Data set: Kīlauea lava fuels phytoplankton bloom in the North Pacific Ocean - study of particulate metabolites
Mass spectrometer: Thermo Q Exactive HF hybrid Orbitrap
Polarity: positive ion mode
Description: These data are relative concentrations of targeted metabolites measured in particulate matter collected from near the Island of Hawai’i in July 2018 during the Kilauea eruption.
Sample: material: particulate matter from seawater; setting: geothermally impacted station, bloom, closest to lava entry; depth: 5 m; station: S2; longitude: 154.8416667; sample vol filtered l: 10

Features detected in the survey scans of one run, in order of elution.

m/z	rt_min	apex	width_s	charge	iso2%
164.0670	0.52	7.1e5	1	-	-
101.0256	0.52	2.7e5	2	-	-
174.9535	0.53	8.6e5	3	-	-
223.9885	0.53	8.6e5	3	-	-
149.9405	0.53	8.4e5	3	-	-
141.0509	0.53	7.7e5	1	-	-
200.9723	0.53	7.4e5	3	1	-
172.9772	0.53	6.5e5	2	-	-
159.9692	0.53	6.3e5	3	-	-
189.9591	0.53	4.0e5	3	-	-
156.9661	0.53	3.7e5	3	-	-
111.9848	0.53	3.0e5	3	-	-
152.9950	0.53	2.7e5	3	-	-
96.9614	0.53	2.2e5	3	-	-
136.0619	0.53	2.1e5	3	-	-
97.5149	0.53	2.0e5	3	-	-
109.0764	0.53	1.8e5	2	-	-
112.0873	0.53	1.4e5	3	-	-
126.9556	0.53	1.2e5	3	-	-
159.9619	0.53	1.1e5	3	-	-
155.9908	0.53	1.1e5	3	-	-
303.8839	0.53	1.1e5	2	-	-
107.9508	0.53	1.1e5	3	-	-
169.1085	0.53	9.7e4	1	-	-
184.9610	0.53	9.2e4	3	-	-
275.8890	0.53	8.9e4	2	-	-
151.0979	0.53	8.7e4	2	-	-
207.9252	0.53	8.6e4	3	-	-
135.9455	0.53	8.5e4	3	-	-
153.1135	0.53	7.0e4	1	-	-
294.8630	0.53	6.9e4	2	-	-
110.5190	0.53	6.7e4	3	-	-
125.0824	0.53	6.5e4	2	-	-
293.8550	0.53	6.2e4	2	-	-
160.9870	0.53	6.2e4	3	-	-
278.8906	0.53	6.1e4	3	-	-
202.9512	0.53	5.6e4	3	-	-
104.0091	0.53	5.3e4	3	-	-
113.1077	0.53	5.3e4	2	-	-
201.9727	0.53	5.1e4	3	-	-
284.8341	0.53	5.1e4	2	-	-
173.9162	0.53	4.2e4	3	-	-
177.9561	0.53	3.9e4	2	-	-
137.9876	0.53	7.3e5	3	-	-
114.9718	0.53	5.9e5	3	-	-
122.0195	0.53	4.6e5	3	-	-
165.9830	0.53	3.4e5	3	-	-
146.9614	0.53	2.9e5	3	-	-
90.9482	0.53	2.5e5	3	-	-
159.9648	0.53	1.7e5	3	-	-
196.0480	0.53	1.5e5	3	-	-
169.9977	0.53	1.4e5	3	-	-
166.9432	0.53	1.4e5	3	-	-
178.1227	0.53	1.3e5	3	-	-
191.9562	0.53	1.2e5	3	-	-
204.9669	0.53	1.2e5	3	-	-
103.9560	0.53	1.2e5	3	-	-
214.0038	0.53	1.1e5	4	-	-
184.5400	0.53	9.4e4	3	-	-
125.9613	0.53	7.8e4	3	-	-
255.0112	0.53	7.2e4	3	-	-
189.9799	0.53	6.8e4	3	-	-
97.0765	0.53	6.8e4	2	-	-
167.9820	0.53	5.8e4	3	-	-
127.9669	0.53	5.7e4	3	-	-
105.9542	0.53	5.6e4	3	-	-
196.0169	0.53	5.4e4	3	-	-
108.5179	0.53	5.0e4	3	-	-
147.9451	0.53	4.3e4	2	-	-
129.9517	0.53	3.8e4	3	-	-
131.0704	0.53	3.8e4	4	-	-
213.9830	0.54	2.3e5	3	-	-
176.5538	0.54	2.3e5	3	-	-
227.9829	0.54	2.2e5	3	-	-
130.0864	0.54	1.6e5	3	-	-
354.0333	0.54	1.2e5	3	-	-
215.9800	0.54	7.5e4	3	-	-
236.9387	0.54	6.7e4	3	-	-
139.9822	0.54	6.4e4	3	-	-
182.1360	0.54	6.3e4	3	-	-
194.9382	0.54	4.2e4	2	-	-
97.0289	0.54	3.2e5	3	-	-
339.0689	0.54	8.0e4	3	-	-
98.9846	0.54	6.5e4	3	-	-
116.0790	0.54	4.8e4	4	-	-
279.1594	0.54	4.0e4	2	-	-
150.0142	0.55	4.4e5	3	-	-
168.9606	0.55	4.1e4	3	-	-
170.9578	0.55	3.8e4	2	-	-
97.0653	0.55	4.0e5	4	1	-
173.0303	0.55	3.4e5	3	-	-
99.0445	0.55	1.8e5	3	-	-
135.0441	0.55	7.4e4	4	-	-
231.0190	0.55	4.0e4	2	-	-
123.0441	0.55	3.9e4	2	-	-
94.0656	0.56	4.5e5	4	-	-
108.0448	0.56	4.2e5	4	-	-
99.0809	0.56	3.5e5	3	-	-
100.1125	0.56	2.2e5	3	-	-
122.0370	0.56	8.3e4	3	-	-
96.0530	0.56	8.0e4	3	-	-
108.0216	0.56	7.1e4	3	-	-
216.0543	0.56	6.2e4	3	-	-
104.0710	0.56	5.8e4	3	-	-
171.0057	0.56	5.2e4	3	-	-
98.9952	0.56	4.7e4	3	-	-
111.5412	0.56	4.6e4	2	-	-
115.0757	0.57	7.3e5	4	-	-
102.0918	0.57	6.0e5	4	-	-
101.0602	0.57	4.7e5	4	-	-
113.0601	0.57	3.6e5	4	-	-
95.0190	0.57	3.3e5	3	-	-
111.0808	0.57	3.1e5	3	-	-
114.0917	0.57	3.1e5	4	-	-
127.0755	0.57	2.8e5	3	-	-
125.0963	0.57	2.5e5	3	-	-
95.0860	0.57	2.1e5	3	-	-
231.1163	0.57	2.0e5	3	-	-
125.0599	0.57	1.5e5	3	-	-
153.1275	0.57	1.3e5	3	-	-
127.1119	0.57	1.2e5	3	-	-
157.1224	0.57	1.2e5	3	-	-
260.9539	0.57	1.1e5	3	-	-
153.0911	0.57	1.0e5	3	-	-
226.0532	0.57	8.5e4	3	-	-
109.0652	0.57	8.5e4	3	-	-
155.1067	0.57	7.3e4	2	-	-
126.9826	0.57	7.2e4	2	-	-
137.0962	0.57	6.3e4	4	-	-
199.1693	0.57	5.9e4	2	-	-
170.0271	0.57	5.3e4	2	-	-
112.0760	0.57	5.0e4	3	-	-
163.1329	0.57	4.7e4	2	-	-
151.0754	0.57	4.2e4	2	-	-
119.0494	0.57	4.1e4	2	-	-
104.0266	0.57	3.8e4	2	-	-
102.0135	0.57	4.9e5	3	-	-
176.0135	0.57	4.7e5	2	-	-
139.1118	0.57	3.0e5	3	1	-
199.0295	0.57	2.8e5	2	-	-
136.0217	0.57	2.6e5	3	-	-
109.1016	0.57	1.6e5	3	-	-
123.9646	0.57	1.3e5	3	-	-
137.0598	0.57	9.2e4	3	-	-
116.0709	0.57	8.8e4	3	-	-
146.9804	0.58	8.2e5	7	-	-
161.0143	0.58	8.1e5	1	-	-
323.0914	0.59	7.2e5	1	-	-
200.0770	0.59	6.9e5	1	-	-
330.9407	0.59	8.6e5	2	-	-
333.4300	0.59	8.6e5	1	-	-
316.9430	0.59	8.3e5	2	-	-
219.9913	0.59	8.1e5	2	-	-
261.4615	0.59	8.0e5	2	-	-
208.0395	0.59	7.4e5	2	-	-
334.4287	0.59	7.2e5	1	-	-
206.4682	0.59	5.7e5	1	-	-
281.4507	0.60	8.6e5	2	-	-
326.9458	0.60	8.2e5	2	-	-
265.9668	0.60	8.1e5	4	-	-
316.2772	0.60	7.9e5	1	-	-
432.9366	0.60	7.4e5	3	-	-
279.9595	0.60	7.3e5	2	-	-
340.4466	0.60	7.3e5	1	-	-
98.5507	0.60	6.9e5	2	-	-
239.0337	0.60	6.9e5	2	-	-
104.0496	0.60	8.7e5	2	-	-
327.2785	0.60	8.6e5	1	3	-
327.9443	0.60	8.3e5	2	-	-
359.4427	0.60	8.2e5	2	-	-
148.9905	0.60	8.2e5	3	-	-
186.4970	0.60	8.2e5	2	-	-
114.5587	0.60	8.1e5	2	-	-
103.5512	0.60	7.6e5	2	-	-
231.9748	0.60	7.4e5	2	-	-
104.9083	0.60	6.9e5	2	-	-
324.5996	0.60	6.2e5	2	-	-
425.8958	0.60	5.9e5	2	-	-
173.4970	0.61	8.5e5	2	-	-
188.0618	0.61	8.5e5	4	-	-
217.4701	0.61	8.2e5	3	-	-
438.9025	0.61	8.0e5	2	-	-
181.0717	0.61	7.8e5	4	-	-
145.4889	0.61	7.1e5	3	-	-
123.3936	0.61	7.0e5	2	-	-
293.3025	0.61	6.8e5	2	-	-
102.5328	0.61	6.6e5	2	-	-
276.4398	0.61	6.4e5	3	-	-
284.0038	0.61	6.1e5	3	-	-
327.9763	0.61	5.7e5	4	-	-
413.5732	0.61	8.4e5	1	-	-
139.4867	0.61	8.3e5	3	-	-
438.9120	0.61	8.2e5	4	-	-
483.3746	0.61	8.2e5	2	-	-
91.0196	0.61	7.4e5	3	-	-
500.3513	0.61	7.0e5	2	-	-
217.5197	0.61	6.9e5	2	-	-
155.9803	0.62	8.7e5	3	-	-
300.4411	0.62	8.6e5	2	-	-
321.9363	0.62	8.3e5	2	-	-
222.6099	0.62	8.3e5	3	-	-
212.9521	0.62	8.3e5	2	-	-
243.5005	0.62	8.2e5	2	-	-
121.9923	0.62	8.1e5	2	-	-
114.4977	0.62	7.8e5	3	-	-
425.8778	0.62	7.8e5	2	-	-
260.9879	0.62	7.5e5	4	-	-
202.4740	0.62	7.5e5	2	-	-
315.4776	0.62	7.3e5	2	-	-
375.3890	0.62	7.2e5	1	-	-
263.9338	0.62	6.9e5	4	-	-
135.4672	0.62	6.7e5	2	-	-
253.9787	0.63	8.6e5	2	-	-
231.9925	0.63	7.0e5	2	-	-
201.9632	0.63	6.4e5	1	-	-
166.9163	0.64	7.2e5	1	-	-
208.0394	0.64	7.1e5	1	-	-
147.0307	0.64	6.2e5	1	-	-
170.0466	0.64	5.0e5	1	-	-
111.0123	0.64	4.2e5	1	-	-
167.9673	0.65	7.1e5	1	-	-
173.9161	0.65	6.0e5	1	-	-
184.8994	0.65	6.0e5	1	-	-
183.9449	0.65	5.7e5	1	-	-
311.8169	0.65	5.4e5	1	-	-
321.8459	0.65	4.8e5	1	-	-
202.9594	0.65	3.6e5	1	-	-
175.9131	0.65	3.6e5	1	-	-
760.4482	0.68	6.1e5	1	-	-
163.0116	0.68	3.1e5	1	-	-
192.8812	0.69	8.7e5	2	-	-
391.7184	0.69	8.7e5	2	-	-
177.9461	0.69	8.7e5	2	-	-
444.6736	0.69	8.6e5	1	-	-
588.5692	0.69	8.6e5	2	-	-
306.7655	0.69	8.5e5	2	-	-
624.5414	0.69	8.4e5	1	-	-
646.5279	0.69	8.3e5	2	-	-
472.6522	0.69	8.3e5	2	-	-
310.7600	0.69	8.1e5	2	-	-
414.6933	0.69	8.0e5	2	-	-
424.6797	0.69	7.9e5	2	-	-
602.5758	0.69	7.9e5	1	-	-
540.5955	0.69	7.7e5	1	-	-
726.4806	0.69	7.6e5	1	-	-
112.8960	0.69	7.6e5	2	-	-
640.5368	0.69	7.5e5	2	-	-
482.6379	0.69	7.3e5	2	-	-
698.4950	0.69	7.2e5	1	-	-
544.5899	0.69	7.1e5	2	-	-
190.8481	0.69	6.9e5	2	-	-
612.5603	0.69	6.9e5	1	-	-
233.8716	0.69	6.9e5	1	-	-
828.4350	0.69	6.8e5	1	-	-
670.5194	0.69	6.7e5	1	-	-
219.8913	0.69	6.7e5	2	-	-
356.7349	0.69	6.7e5	1	-	-
183.0338	0.69	6.6e5	3	-	-
682.4996	0.69	6.6e5	1	-	-
178.8647	0.69	6.5e5	2	-	-
798.4159	0.69	6.4e5	1	-	-
600.5510	0.69	6.4e5	1	-	-
320.7703	0.69	6.3e5	1	-	-
830.4319	0.69	6.1e5	1	-	-
250.8397	0.69	6.1e5	2	-	-
716.4681	0.69	6.1e5	1	-	-
231.8746	0.69	6.0e5	2	-	-
796.4189	0.69	5.9e5	1	-	-
706.4835	0.69	5.9e5	1	-	-
173.9160	0.69	5.9e5	2	-	-
826.4384	0.69	5.9e5	1	-	-
192.8452	0.69	5.8e5	2	-	-
119.9877	0.69	5.8e5	2	-	-
393.7155	0.69	5.7e5	1	-	-
308.7585	0.69	5.7e5	1	-	-
602.5482	0.69	5.6e5	1	-	-
660.5065	0.69	5.4e5	1	-	-
252.8007	0.69	5.4e5	2	-	-
368.7183	0.69	5.4e5	2	-	-
658.5094	0.69	5.4e5	1	-	-
238.8205	0.69	5.4e5	2	-	-
788.4331	0.69	5.1e5	1	-	-
137.9981	0.69	4.9e5	1	-	-
496.6434	0.69	4.7e5	1	-	-
598.5545	0.69	4.7e5	1	-	-
398.7334	0.69	4.7e5	1	-	-
291.8303	0.69	4.6e5	1	-	-
654.5296	0.69	4.5e5	1	-	-
684.4961	0.69	4.5e5	1	-	-
762.4447	0.69	4.5e5	1	-	-
626.5379	0.69	4.4e5	1	-	-
840.4007	0.69	4.4e5	1	-	-
648.5247	0.69	4.3e5	1	-	-
99.9803	0.69	4.1e5	1	-	-
298.7765	0.69	4.0e5	1	-	-
758.4511	0.69	4.0e5	1	-	-
714.4709	0.69	3.9e5	1	-	-
818.4064	0.69	3.9e5	1	-	-
389.7214	0.69	3.8e5	1	-	-
214.9425	0.69	3.8e5	1	-	-
708.4802	0.69	3.7e5	1	-	-
175.9130	0.69	3.6e5	2	-	-
398.7081	0.69	3.6e5	1	-	-
306.7614	0.69	3.6e5	1	-	-
655.5279	0.69	3.6e5	1	-	-
738.4591	0.69	3.5e5	1	-	-
763.5129	0.69	3.5e5	1	-	-
656.5120	0.69	3.5e5	1	-	-
765.5102	0.69	3.5e5	1	-	-
250.8002	0.69	3.4e5	1	-	-
678.5509	0.69	8.3e5	1	-	-
620.5465	0.69	7.2e5	1	-	-
300.7704	0.69	6.3e5	1	-	-
532.6071	0.69	6.3e5	1	-	-
598.5980	0.69	6.1e5	1	-	-
554.6024	0.69	6.1e5	1	-	-
656.5572	0.69	5.4e5	1	-	-
770.4761	0.69	5.2e5	1	-	-
474.6479	0.69	5.0e5	1	-	-
98.9203	0.69	5.0e5	2	-	-
502.6333	0.69	4.9e5	1	-	-
494.6614	0.69	4.9e5	2	-	-
610.5792	0.69	4.8e5	1	-	-
202.8561	0.69	4.6e5	1	-	-
364.7665	0.70	8.7e5	3	-	-
504.6753	0.70	8.3e5	1	-	-
734.5123	0.70	8.2e5	2	-	-
620.5924	0.70	7.8e5	1	-	-
662.5916	0.70	7.5e5	2	-	-
200.8769	0.70	7.5e5	4	-	-
606.6297	0.70	7.3e5	2	-	-
516.6561	0.70	7.1e5	1	-	-
376.7497	0.70	7.0e5	3	-	-
730.5184	0.70	6.8e5	1	-	-
514.6590	0.70	6.8e5	1	-	-
342.7791	0.70	6.7e5	2	-	-
183.9449	0.70	6.7e5	5	-	-
562.6339	0.70	6.7e5	2	-	-
632.5712	0.70	6.5e5	1	-	-
306.8079	0.70	6.5e5	3	-	-
574.6146	0.70	6.4e5	1	-	-
660.5947	0.70	6.4e5	2	-	-
540.6397	0.70	6.3e5	2	-	-
454.7024	0.70	6.3e5	1	-	-
612.6043	0.70	6.1e5	2	-	-
318.7918	0.70	6.0e5	4	-	-
664.5885	0.70	6.0e5	3	-	-
532.6512	0.70	5.6e5	1	-	-
202.8739	0.70	5.5e5	4	-	-
446.7166	0.70	5.2e5	2	-	-
260.8326	0.70	4.9e5	4	-	-
285.8815	0.70	4.6e5	3	-	-
406.7653	0.70	4.0e5	5	-	-
222.6088	0.70	3.6e5	6	-	-
320.7888	0.70	3.5e5	4	-	-
328.8203	0.70	8.5e5	3	-	-
186.8965	0.70	8.4e5	5	-	-
484.7212	0.70	8.3e5	2	-	-
800.5028	0.70	8.2e5	1	-	-
548.6715	0.70	8.0e5	2	-	-
686.5829	0.70	7.9e5	2	-	-
444.7370	0.70	6.3e5	2	-	-
524.6870	0.70	6.0e5	1	-	-
720.5501	0.70	6.0e5	2	-	-
542.6801	0.70	5.7e5	2	-	-
802.4992	0.70	5.2e5	2	-	-
225.9258	0.70	5.1e5	4	-	-
502.6944	0.70	4.8e5	2	-	-
169.9644	0.70	4.1e5	4	-	-
378.7473	0.70	3.8e5	2	-	-
446.7338	0.70	3.8e5	2	-	-
350.8109	0.71	8.7e5	2	-	-
446.8203	0.71	8.5e5	1	-	-
752.5732	0.71	8.5e5	2	-	-
454.7484	0.71	8.5e5	2	-	-
564.7348	0.71	8.5e5	1	-	-
348.8138	0.71	8.5e5	2	-	-
614.6616	0.71	8.5e5	2	-	-
466.7284	0.71	8.5e5	2	-	-
692.6175	0.71	8.3e5	2	-	-
268.8643	0.71	8.3e5	2	-	-
612.6646	0.71	8.1e5	2	-	-
277.0980	0.71	7.9e5	3	-	-
406.7724	0.71	7.4e5	2	-	-
220.9344	0.71	7.4e5	2	-	-
580.6944	0.71	7.1e5	1	-	-
192.0243	0.71	7.1e5	3	-	-
672.6202	0.71	7.0e5	2	-	-
750.5760	0.71	6.9e5	2	-	-
396.7897	0.71	6.7e5	2	-	-
504.7790	0.71	6.6e5	1	-	-
696.6118	0.71	6.6e5	2	-	-
348.8251	0.71	6.4e5	4	-	-
336.8519	0.71	6.3e5	1	-	-
810.5319	0.71	6.1e5	2	-	-
638.6534	0.71	6.1e5	1	-	-
670.6231	0.71	5.9e5	1	-	-
730.5790	0.71	5.9e5	2	-	-
468.7257	0.71	5.5e5	1	-	-
278.8754	0.71	5.4e5	2	-	-
